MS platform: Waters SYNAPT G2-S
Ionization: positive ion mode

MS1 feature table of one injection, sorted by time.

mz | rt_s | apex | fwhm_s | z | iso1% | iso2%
79.047 | 600 | 4.2e2 | 7 | - | - | -
205.156 | 600 | 4.0e2 | 13 | - | - | -
101.053 | 600 | 3.6e2 | 7 | - | - | -
193.156 | 600 | 3.5e2 | 16 | - | - | -
77.032 | 600 | 2.9e2 | 14 | - | - | -
151.107 | 600 | 2.7e2 | 11 | - | - | -
153.065 | 600 | 2.7e2 | 8 | - | - | -
165.086 | 600 | 2.5e2 | 12 | - | - | -
141.064 | 602 | 4.2e2 | 7 | - | - | -
421.191 | 602 | 3.8e2 | 13 | - | - | -
269.191 | 602 | 2.3e2 | 13 | - | - | -
187.107 | 602 | 1.6e2 | 12 | - | - | -
397.168 | 604 | 4.7e2 | 17 | - | - | -
293.110 | 604 | 2.7e2 | 13 | - | - | -
491.296 | 607 | 4.6e2 | 12 | - | - | -
117.954 | 607 | 3.2e2 | 13 | - | - | -
72.930 | 608 | 3.6e2 | 6 | - | - | -
137.958 | 608 | 3.5e2 | 7 | - | - | -
383.217 | 608 | 2.4e2 | 9 | - | - | -
114.966 | 608 | 2.2e2 | 17 | - | - | -
257.136 | 608 | 2.1e2 | 12 | - | - | -
140.062 | 608 | 2.1e2 | 18 | - | - | -
317.052 | 608 | 1.6e2 | 8 | - | - | -
157.079 | 609 | 3.3e2 | 4 | - | - | -
253.140 | 609 | 2.9e2 | 4 | - | - | -
130.960 | 609 | 2.4e2 | 27 | - | - | -
94.959 | 609 | 2.1e2 | 8 | - | - | -
217.122 | 609 | 2.1e2 | 9 | - | - | -
309.207 | 610 | 1.8e2 | 22 | - | - | -
214.915 | 610 | 1.8e2 | 10 | - | - | -
87.998 | 611 | 2.9e2 | 6 | - | - | -
104.004 | 611 | 2.7e2 | 9 | - | - | -
243.886 | 611 | 2.0e2 | 10 | - | - | -
78.992 | 611 | 1.3e2 | 18 | - | - | -
140.990 | 612 | 3.2e2 | 10 | - | - | -
194.115 | 612 | 2.6e2 | 7 | - | - | -
191.937 | 612 | 1.4e2 | 6 | - | - | -
171.144 | 613 | 3.4e2 | 21 | - | - | -
172.129 | 613 | 2.4e2 | 14 | - | - | -
104.002 | 613 | 2.3e2 | 18 | - | - | -
338.345 | 614 | 2.1e2 | 5 | - | - | -
277.179 | 614 | 2.1e2 | 12 | - | - | -
453.248 | 614 | 1.9e2 | 5 | - | - | -
219.052 | 614 | 1.8e2 | 8 | - | - | -
231.136 | 614 | 1.6e2 | 13 | - | - | -
232.889 | 614 | 1.6e2 | 12 | - | - | -
99.953 | 614 | 1.3e2 | 12 | - | - | -
175.143 | 614 | 2.4e2 | 4 | - | - | -
251.161 | 614 | 2.1e2 | 16 | - | - | -
201.159 | 614 | 2.0e2 | 11 | - | - | -
195.113 | 614 | 1.6e2 | 10 | - | - | -
265.143 | 614 | 1.5e2 | 5 | - | - | -
239.125 | 614 | 1.4e2 | 13 | - | - | -
135.074 | 615 | 4.6e2 | 8 | - | - | -
250.174 | 615 | 3.9e2 | 11 | - | - | -
92.960 | 615 | 2.9e2 | 11 | - | - | -
293.176 | 615 | 2.3e2 | 5 | - | - | -
263.164 | 615 | 2.1e2 | 6 | - | - | -
273.093 | 615 | 2.1e2 | 10 | - | - | -
281.175 | 615 | 2.0e2 | 11 | - | - | -
203.103 | 615 | 2.0e2 | 17 | - | - | -
143.975 | 615 | 1.8e2 | 17 | - | - | -
172.972 | 615 | 1.4e2 | 9 | - | - | -
265.064 | 616 | 1.9e2 | 6 | - | - | -
109.963 | 616 | 1.9e2 | 19 | - | - | -
190.930 | 616 | 1.4e2 | 12 | - | - | -
121.022 | 617 | 3.5e2 | 6 | - | - | -
182.186 | 617 | 3.4e2 | 14 | - | - | -
375.111 | 617 | 2.2e2 | 12 | - | - | -
174.124 | 617 | 1.8e2 | 11 | - | - | -
117.064 | 617 | 1.4e2 | 8 | - | - | -
207.136 | 617 | 1.3e2 | 6 | - | - | -
170.092 | 620 | 1.9e2 | 8 | - | - | -
179.103 | 620 | 1.8e2 | 14 | - | - | -
140.985 | 621 | 3.4e2 | 12 | - | - | -
181.104 | 621 | 3.3e2 | 17 | - | - | -
155.065 | 621 | 3.0e2 | 12 | - | - | -
253.179 | 621 | 2.6e2 | 6 | - | - | -
447.136 | 621 | 2.5e2 | 4 | - | - | -
111.087 | 621 | 1.9e2 | 10 | - | - | -
261.146 | 621 | 1.6e2 | 11 | - | - | -
284.239 | 622 | 3.0e2 | 17 | - | - | -
236.166 | 622 | 2.8e2 | 11 | - | - | -
439.220 | 622 | 2.3e2 | 9 | - | - | -
297.168 | 622 | 2.1e2 | 8 | - | - | -
423.251 | 622 | 2.0e2 | 10 | - | - | -
611.266 | 622 | 1.9e2 | 9 | - | - | -
245.226 | 622 | 1.4e2 | 8 | - | - | -
231.173 | 623 | 3.8e2 | 11 | - | - | -
175.108 | 623 | 3.1e2 | 12 | - | - | -
209.057 | 623 | 2.5e2 | 5 | - | - | -
271.264 | 623 | 2.3e2 | 12 | - | - | -
223.168 | 623 | 1.8e2 | 12 | - | - | -
311.222 | 623 | 1.5e2 | 10 | - | - | -
81.063 | 623 | 1.3e2 | 10 | - | - | -
153.085 | 623 | 1.1e2 | 8 | - | - | -
217.105 | 624 | 4.5e2 | 9 | - | - | -
221.149 | 624 | 4.5e2 | 12 | - | - | -
112.961 | 624 | 2.7e2 | 11 | - | - | -
364.970 | 624 | 2.2e2 | 7 | - | - | -
293.212 | 624 | 2.2e2 | 14 | - | - | -
147.112 | 624 | 2.1e2 | 8 | - | - | -
251.200 | 624 | 1.8e2 | 6 | - | - | -
470.346 | 624 | 1.6e2 | 7 | - | - | -
114.961 | 624 | 1.3e2 | 7 | - | - | -
764.374 | 626 | 3.8e2 | 8 | - | - | -
194.114 | 626 | 3.1e2 | 8 | - | - | -
254.993 | 626 | 3.0e2 | 7 | - | - | -
199.145 | 626 | 2.5e2 | 35 | - | - | -
275.162 | 626 | 2.1e2 | 21 | - | - | -
313.166 | 626 | 1.7e2 | 8 | - | - | -
383.189 | 626 | 1.1e2 | 6 | - | - | -
317.139 | 628 | 2.7e2 | 9 | - | - | -
270.103 | 628 | 2.4e2 | 7 | - | - | -
366.964 | 628 | 2.2e2 | 7 | - | - | -
616.485 | 628 | 1.9e2 | 7 | - | - | -
345.206 | 628 | 1.9e2 | 13 | - | - | -
171.116 | 628 | 1.8e2 | 22 | - | - | -
173.093 | 628 | 1.4e2 | 17 | - | - | -
257.227 | 628 | 1.4e2 | 7 | - | - | -
281.103 | 628 | 3.4e2 | 15 | - | - | -
189.159 | 628 | 2.3e2 | 6 | - | - | -
429.251 | 628 | 2.0e2 | 26 | - | - | -
295.153 | 628 | 1.6e2 | 8 | - | - | -
245.153 | 628 | 1.6e2 | 8 | - | - | -
287.201 | 628 | 1.2e2 | 10 | - | - | -
137.090 | 628 | 1.2e2 | 8 | - | - | -
210.154 | 628 | 1.1e2 | 11 | - | - | -
171.146 | 629 | 3.5e2 | 9 | - | - | -
261.128 | 629 | 2.0e2 | 10 | - | - | -
199.178 | 629 | 1.8e2 | 23 | - | - | -
297.219 | 629 | 1.8e2 | 9 | - | - | -
142.961 | 629 | 1.6e2 | 22 | - | - | -
839.324 | 629 | 1.2e2 | 8 | - | - | -
361.183 | 630 | 3.9e2 | 6 | - | - | -
230.889 | 630 | 2.7e2 | 22 | - | - | -
167.982 | 630 | 2.6e2 | 7 | - | - | -
317.054 | 630 | 2.4e2 | 19 | - | - | -
367.213 | 630 | 1.9e2 | 9 | - | - | -
195.909 | 630 | 1.6e2 | 9 | - | - | -
309.188 | 630 | 1.6e2 | 6 | - | - | -
93.969 | 630 | 1.2e2 | 7 | - | - | -
124.951 | 630 | 1.1e2 | 11 | - | - | -
150.098 | 630 | 1.1e2 | 12 | - | - | -
215.887 | 631 | 3.7e2 | 14 | - | - | -
140.989 | 631 | 3.2e2 | 12 | - | - | -
213.107 | 631 | 2.8e2 | 15 | - | - | -
263.162 | 631 | 2.4e2 | 24 | - | - | -
133.096 | 631 | 2.4e2 | 13 | - | - | -
92.960 | 631 | 2.2e2 | 5 | - | - | -
315.178 | 631 | 1.7e2 | 9 | - | - | -
436.355 | 631 | 1.7e2 | 19 | - | - | -
179.082 | 631 | 1.6e2 | 6 | - | - | -
145.949 | 631 | 1.6e2 | 11 | - | - | -
87.997 | 631 | 4.0e2 | 7 | - | - | -
303.159 | 631 | 3.2e2 | 6 | - | - | -
218.154 | 631 | 3.2e2 | 20 | - | - | -
305.213 | 631 | 2.7e2 | 6 | - | - | -
179.102 | 631 | 2.6e2 | 14 | - | - | -
91.497 | 631 | 2.2e2 | 6 | - | - | -
271.152 | 631 | 2.2e2 | 6 | - | - | -
209.093 | 631 | 1.3e2 | 7 | - | - | -
187.123 | 633 | 2.1e2 | 35 | - | - | -
453.246 | 633 | 1.6e2 | 7 | - | - | -
245.151 | 633 | 1.5e2 | 6 | - | - | -
755.235 | 634 | 3.8e2 | 4 | - | - | -
537.230 | 634 | 2.8e2 | 5 | - | - | -
413.272 | 634 | 2.6e2 | 17 | - | - | -
104.002 | 634 | 2.2e2 | 10 | - | - | -
192.143 | 634 | 2.0e2 | 10 | - | - | -
313.238 | 634 | 1.8e2 | 9 | - | - | -
155.065 | 634 | 1.8e2 | 5 | - | - | -
582.361 | 634 | 1.5e2 | 7 | - | - | -
153.109 | 635 | 3.5e2 | 6 | - | - | -
381.185 | 635 | 2.9e2 | 17 | - | - | -
357.245 | 635 | 2.5e2 | 5 | - | - | -
78.992 | 635 | 2.4e2 | 21 | - | - | -
271.189 | 635 | 2.4e2 | 12 | - | - | -
395.173 | 635 | 2.4e2 | 18 | - | - | -
113.054 | 635 | 1.8e2 | 13 | - | - | -
859.412 | 635 | 1.8e2 | 5 | - | - | -
339.163 | 635 | 1.7e2 | 15 | - | - | -
111.075 | 635 | 1.3e2 | 3 | - | - | -
99.953 | 635 | 1.2e2 | 6 | - | - | -
535.354 | 635 | 3.9e2 | 3 | - | - | -
140.992 | 635 | 3.0e2 | 2 | - | - | -
601.391 | 635 | 2.8e2 | 4 | 2 | 93 | -
155.125 | 635 | 2.3e2 | 8 | - | - | -
143.975 | 635 | 2.1e2 | 39 | - | - | -
231.137 | 635 | 1.8e2 | 9 | - | - | -
505.198 | 635 | 1.6e2 | 15 | - | - | -
548.852 | 635 | 1.6e2 | 10 | - | - | -
101.958 | 636 | 4.0e2 | 4 | - | - | -
307.252 | 636 | 2.9e2 | 5 | - | - | -
311.188 | 636 | 2.7e2 | 3 | - | - | -
302.081 | 636 | 1.4e2 | 9 | - | - | -
505.318 | 636 | 1.4e2 | 7 | - | - | -
305.175 | 636 | 3.2e2 | 2 | - | - | -
338.344 | 636 | 1.9e2 | 11 | - | - | -
137.090 | 636 | 1.9e2 | 4 | - | - | -
240.091 | 636 | 1.7e2 | 7 | - | - | -
627.243 | 636 | 1.3e2 | 13 | - | - | -
535.348 | 637 | 3.8e2 | 5 | - | - | -
323.150 | 637 | 2.7e2 | 12 | - | - | -
148.082 | 637 | 2.0e2 | 10 | - | - | -
504.827 | 637 | 1.8e2 | 3 | - | - | -
151.071 | 637 | 1.4e2 | 7 | - | - | -
189.160 | 637 | 4.3e2 | 7 | - | - | -
105.063 | 637 | 2.5e2 | 13 | - | - | -
237.183 | 637 | 2.3e2 | 11 | - | - | -
175.108 | 637 | 2.0e2 | 15 | - | - | -
327.232 | 637 | 1.9e2 | 7 | - | - | -
156.038 | 637 | 1.5e2 | 15 | - | - | -
319.228 | 637 | 1.4e2 | 16 | - | - | -
135.075 | 639 | 4.0e2 | 7 | - | - | -
502.253 | 639 | 1.8e2 | 9 | - | - | -
92.960 | 639 | 1.8e2 | 10 | - | - | -
275.199 | 639 | 1.7e2 | 11 | - | - | -
269.208 | 639 | 1.2e2 | 9 | - | - | -
201.123 | 639 | 1.1e2 | 11 | - | - | -
213.144 | 641 | 4.2e2 | 9 | - | - | -
194.113 | 641 | 3.9e2 | 9 | - | - | -
303.124 | 641 | 3.7e2 | 9 | - | - | -
193.156 | 641 | 1.8e2 | 16 | - | - | -
297.220 | 641 | 1.4e2 | 8 | - | - | -
102.948 | 642 | 3.3e2 | 9 | - | - | -
358.176 | 642 | 2.6e2 | 14 | - | - | -
214.915 | 642 | 1.9e2 | 29 | - | - | -
199.176 | 642 | 1.8e2 | 17 | - | - | -
173.092 | 642 | 1.8e2 | 13 | - | - | -
91.048 | 642 | 1.6e2 | 13 | - | - | -
325.240 | 642 | 1.6e2 | 11 | - | - | -
227.088 | 642 | 1.4e2 | 10 | - | - | -
523.242 | 642 | 1.3e2 | 10 | - | - | -
171.144 | 643 | 3.4e2 | 12 | - | - | -
153.110 | 643 | 2.5e2 | 9 | - | - | -
257.135 | 643 | 2.3e2 | 30 | - | - | -
149.091 | 643 | 2.0e2 | 5 | - | - | -
163.107 | 643 | 1.9e2 | 14 | - | - | -
142.985 | 643 | 1.7e2 | 10 | - | - | -
307.228 | 646 | 2.5e2 | 15 | - | - | -
111.962 | 646 | 2.0e2 | 12 | - | - | -
163.071 | 646 | 1.6e2 | 16 | - | - | -
215.141 | 646 | 9.8e1 | 11 | - | - | -
267.156 | 647 | 3.8e2 | 13 | - | - | -
284.296 | 647 | 3.0e2 | 14 | - | - | -
95.079 | 647 | 2.9e2 | 13 | - | - | -
785.311 | 647 | 2.8e2 | 13 | - | - | -
177.123 | 647 | 2.6e2 | 10 | - | - | -
232.890 | 647 | 1.7e2 | 9 | - | - | -
153.122 | 647 | 3.5e2 | 9 | - | - | -
453.179 | 647 | 2.9e2 | 20 | - | - | -
123.111 | 647 | 2.1e2 | 14 | - | - | -
839.325 | 647 | 1.9e2 | 16 | - | - | -
91.498 | 647 | 1.7e2 | 11 | - | - | -
281.210 | 647 | 1.6e2 | 4 | - | - | -
215.126 | 648 | 3.7e2 | 5 | - | - | -
181.104 | 648 | 3.3e2 | 11 | - | - | -
329.211 | 648 | 2.3e2 | 14 | - | - | -
217.119 | 648 | 1.9e2 | 5 | - | - | -
251.143 | 648 | 1.6e2 | 3 | - | - | -
248.862 | 648 | 1.2e2 | 6 | - | - | -
415.132 | 648 | 4.0e2 | 3 | - | - | -
213.184 | 648 | 2.9e2 | 8 | - | - | -
371.188 | 648 | 2.6e2 | 3 | - | - | -
277.177 | 648 | 2.6e2 | 9 | - | - | -
215.884 | 648 | 1.8e2 | 7 | - | - | -
151.107 | 648 | 1.7e2 | 15 | - | - | -
201.160 | 648 | 1.5e2 | 11 | - | - | -
383.264 | 648 | 1.4e2 | 3 | - | - | -
177.160 | 648 | 1.4e2 | 4 | - | - | -
131.079 | 648 | 1.3e2 | 2 | - | - | -
251.201 | 648 | 1.3e2 | 14 | - | - | -
343.337 | 649 | 3.6e2 | 2 | - | - | -
460.208 | 649 | 3.6e2 | 7 | - | - | -
311.188 | 649 | 2.0e2 | 18 | - | - | -
179.060 | 649 | 2.0e2 | 16 | - | - | -
191.937 | 649 | 1.2e2 | 4 | - | - | -
267.195 | 649 | 1.1e2 | 3 | - | - | -
250.177 | 649 | 3.9e2 | 8 | - | - | -
257.152 | 649 | 2.6e2 | 3 | - | - | -
395.213 | 649 | 2.4e2 | 2 | - | - | -
323.225 | 649 | 1.8e2 | 4 | - | - | -
167.014 | 649 | 1.6e2 | 3 | - | - | -
167.982 | 649 | 1.6e2 | 5 | - | - | -
419.184 | 649 | 1.6e2 | 4 | - | - | -
133.970 | 649 | 1.4e2 | 3 | - | - | -
413.275 | 650 | 4.5e2 | 25 | - | - | -
233.075 | 650 | 3.7e2 | 22 | - | - | -
207.171 | 650 | 3.2e2 | 8 | - | - | -
174.144 | 650 | 2.9e2 | 30 | - | - | -
301.134 | 650 | 2.0e2 | 3 | - | - | -
674.536 | 650 | 1.9e2 | 7 | - | - | -
315.181 | 650 | 1.8e2 | 8 | - | - | -
423.212 | 650 | 1.7e2 | 11 | - | - | -
256.084 | 650 | 4.6e2 | 4 | - | - | -
173.149 | 650 | 2.6e2 | 5 | - | - | -
127.974 | 650 | 2.0e2 | 3 | - | - | -
323.185 | 650 | 2.0e2 | 7 | - | - | -
302.083 | 650 | 1.8e2 | 5 | - | - | -
329.176 | 650 | 1.8e2 | 13 | - | - | -
258.079 | 650 | 1.4e2 | 6 | - | - | -
237.089 | 650 | 9.9e1 | 6 | - | - | -
198.182 | 651 | 4.1e2 | 8 | - | - | -
259.167 | 651 | 3.2e2 | 3 | - | - | -
339.166 | 651 | 2.6e2 | 13 | - | - | -
257.100 | 651 | 2.6e2 | 13 | - | - | -
221.189 | 651 | 1.9e2 | 13 | - | - | -
247.168 | 651 | 1.9e2 | 15 | - | - | -
209.151 | 652 | 4.0e2 | 18 | - | - | -
213.887 | 652 | 3.8e2 | 24 | - | - | -
218.153 | 652 | 2.8e2 | 61 | - | - | -
194.114 | 652 | 2.5e2 | 11 | - | - | -
183.107 | 652 | 2.0e2 | 14 | - | - | -
769.339 | 652 | 2.0e2 | 7 | - | - | -
147.112 | 652 | 1.9e2 | 9 | - | - | -
214.917 | 652 | 1.9e2 | 11 | - | - | -
207.116 | 652 | 1.6e2 | 6 | - | - | -
627.246 | 652 | 1.4e2 | 7 | - | - | -
339.275 | 653 | 3.1e2 | 5 | - | - | -
398.172 | 653 | 2.9e2 | 24 | - | - | -
187.145 | 653 | 1.9e2 | 13 | - | - | -
93.063 | 653 | 1.7e2 | 14 | - | - | -
213.108 | 653 | 1.5e2 | 10 | - | - | -
327.256 | 653 | 1.2e2 | 5 | - | - | -
331.211 | 653 | 1.1e2 | 10 | - | - | -
385.170 | 653 | 1.0e2 | 5 | - | - | -
177.122 | 654 | 3.4e2 | 12 | - | - | -
133.095 | 654 | 3.2e2 | 11 | - | - | -
149.128 | 654 | 3.1e2 | 16 | - | - | -
175.144 | 654 | 2.7e2 | 18 | - | - | -
89.053 | 654 | 2.2e2 | 9 | - | - | -
151.142 | 654 | 2.1e2 | 12 | - | - | -
145.949 | 654 | 2.1e2 | 18 | - | - | -
283.171 | 654 | 2.0e2 | 22 | - | - | -
167.139 | 654 | 2.0e2 | 13 | - | - | -
275.203 | 654 | 1.7e2 | 5 | - | - | -
277.220 | 654 | 1.4e2 | 11 | - | - | -
114.959 | 654 | 1.3e2 | 5 | - | - | -
507.233 | 655 | 3.8e2 | 8 | - | - | -
107.079 | 655 | 3.1e2 | 10 | - | - | -
194.116 | 655 | 2.9e2 | 20 | - | - | -
279.232 | 655 | 2.9e2 | 14 | - | - | -
163.035 | 655 | 2.8e2 | 8 | - | - | -
211.073 | 655 | 1.8e2 | 10 | - | - | -
187.108 | 655 | 1.5e2 | 7 | - | - | -
785.310 | 655 | 1.4e2 | 8 | - | - | -
395.171 | 655 | 1.2e2 | 5 | - | - | -
121.095 | 656 | 4.4e2 | 9 | - | - | -
381.270 | 656 | 3.8e2 | 11 | - | - | -
109.095 | 656 | 2.9e2 | 12 | - | - | -
312.326 | 656 | 2.4e2 | 11 | - | - | -
317.214 | 656 | 2.2e2 | 8 | - | - | -
505.202 | 656 | 2.1e2 | 10 | - | - | -
131.080 | 656 | 1.8e2 | 12 | - | - | -
281.177 | 656 | 1.6e2 | 14 | - | - | -
92.960 | 656 | 1.5e2 | 19 | - | - | -
253.216 | 659 | 3.9e2 | 11 | - | - | -
271.169 | 659 | 2.5e2 | 10 | - | - | -
373.194 | 659 | 2.5e2 | 25 | - | - | -
189.159 | 659 | 2.4e2 | 24 | - | - | -
124.951 | 659 | 1.9e2 | 23 | - | - | -
251.199 | 659 | 1.9e2 | 11 | - | - | -
284.295 | 659 | 1.7e2 | 20 | - | - | -
381.263 | 660 | 4.5e2 | 10 | - | - | -
395.216 | 660 | 4.4e2 | 10 | - | - | -
396.216 | 660 | 3.1e2 | 6 | - | - | -
232.888 | 660 | 1.8e2 | 20 | - | - | -
165.986 | 662 | 4.2e2 | 11 | - | - | -
144.977 | 662 | 4.0e2 | 15 | - | - | -
576.320 | 662 | 3.8e2 | 7 | - | - | -
183.110 | 662 | 3.4e2 | 7 | - | - | -
77.032 | 662 | 3.1e2 | 13 | - | - | -
453.221 | 662 | 2.8e2 | 8 | - | - | -
125.980 | 662 | 2.1e2 | 9 | - | - | -
225.109 | 662 | 2.0e2 | 20 | - | - | -
173.128 | 662 | 1.9e2 | 16 | - | - | -
81.063 | 662 | 1.8e2 | 48 | - | - | -
245.152 | 662 | 1.8e2 | 15 | - | - | -
115.973 | 662 | 1.5e2 | 10 | - | - | -
381.174 | 664 | 2.8e2 | 7 | - | - | -
225.909 | 664 | 2.6e2 | 18 | - | - | -
173.091 | 664 | 2.3e2 | 9 | - | - | -
323.166 | 664 | 2.3e2 | 15 | - | - | -
112.960 | 664 | 2.3e2 | 48 | - | - | -
283.225 | 664 | 2.0e2 | 10 | - | - | -
283.080 | 664 | 1.4e2 | 10 | - | - | -
96.966 | 664 | 1.2e2 | 14 | - | - | -
507.240 | 665 | 2.9e2 | 10 | - | - | -
277.179 | 666 | 3.2e2 | 15 | - | - | -
187.123 | 666 | 1.3e2 | 7 | - | - | -
249.185 | 667 | 3.9e2 | 14 | - | - | -
100.503 | 667 | 2.9e2 | 32 | - | - | -
181.155 | 667 | 2.8e2 | 30 | - | - | -
365.295 | 667 | 2.8e2 | 8 | - | - | -
327.200 | 667 | 2.6e2 | 17 | - | - | -
297.219 | 667 | 2.4e2 | 18 | - | - | -
245.878 | 667 | 2.4e2 | 56 | - | - | -
257.155 | 667 | 2.2e2 | 16 | - | - | -
199.146 | 667 | 2.1e2 | 27 | - | - | -
